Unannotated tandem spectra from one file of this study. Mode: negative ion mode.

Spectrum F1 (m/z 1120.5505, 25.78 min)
947.5426;1000
929.5368;820
989.5555;667
948.5475;491
946.5399;422
928.5395;368
930.5356;365
990.5650;354
988.5594;265
161.0457;247
767.4849;242
945.5389;194
927.5328;186
622.4386;180

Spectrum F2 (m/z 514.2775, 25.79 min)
113.0244;1000
161.0460;339
143.0354;223
459.3851;133
125.0245;119
159.0303;71
221.0672;56
111.0087;55
114.0278;48
489.3712;39
119.9452;35

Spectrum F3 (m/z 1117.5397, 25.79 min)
945.5383;1000
927.5325;885
987.5529;738
946.5509;335
928.5392;279
765.4808;275
988.5593;242
621.4391;223
161.0458;188
783.4886;179
909.5201;167
969.5469;133

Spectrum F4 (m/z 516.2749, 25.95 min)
113.0243;1000
161.0458;404
119.0351;123
143.0353;91
221.0671;69
159.0302;65
459.3849;59
125.0245;58
131.0352;46
114.0278;40
179.0558;39
375.2904;28
162.0491;25
440.9478;21
253.9583;21
484.2860;21

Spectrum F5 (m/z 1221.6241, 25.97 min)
1107.5873;1000
1108.5912;411
1089.5782;217
945.5379;200
179.0556;138
161.0458;129
221.0670;129
783.4890;125
1090.5865;85
143.0352;67
946.5504;62
621.4387;56
131.0351;50

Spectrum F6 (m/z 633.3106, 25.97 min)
161.0458;1000
179.0556;774
553.2930;688
221.0669;678
621.4386;356
553.7933;347
143.0353;306
159.0302;183
323.0976;182
587.3044;151
459.3849;144
622.4388;115

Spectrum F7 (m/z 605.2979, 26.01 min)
149.0459;1000
131.0350;952
191.0560;616
538.7891;273
161.0459;250
538.2885;226
293.0878;204
143.0353;188
459.3849;114
233.0659;94
159.0294;75
179.0567;72
529.2870;66
173.0454;62
192.0597;62
405.1736;57
148.0931;48

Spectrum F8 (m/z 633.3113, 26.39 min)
161.0458;1000
553.2938;813
179.0557;639
221.0670;629
553.7938;515
143.0353;384
621.4384;282
323.0977;207
159.0303;182
554.2948;167
622.4454;159
203.0564;132
587.3105;129
587.8120;112
472.2703;96

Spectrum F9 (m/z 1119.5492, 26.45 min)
946.5509;1000
928.5391;985
947.5540;581
929.5368;569
945.5380;350
927.5329;335
161.0458;334
766.4823;279
622.4389;244
143.0353;243
784.4907;210
988.5592;200
125.0244;197
621.4393;166

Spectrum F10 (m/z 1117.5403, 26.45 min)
927.5326;1000
945.5385;950
928.5395;295
946.5399;262
765.4813;249
621.4393;204
161.0459;202
987.5524;191
783.4898;174
143.0354;163
125.0245;120
909.5206;107
459.3847;88

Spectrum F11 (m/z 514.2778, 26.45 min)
113.0243;1000
161.0459;283
143.0352;126
125.0245;88
159.0303;79
459.3851;56
119.0347;44
120.9242;30
359.2002;29
139.8562;28
241.8905;27
241.7746;26
195.2289;26
334.8846;24

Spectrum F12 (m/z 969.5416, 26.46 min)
927.5323;1000
113.0244;929
101.0245;572
928.5387;253
161.0460;171
143.0354;136
125.0245;125
621.4395;121
765.4821;82
459.3852;46
603.4276;43
111.0092;38
119.0354;37
909.5240;35
221.0672;30
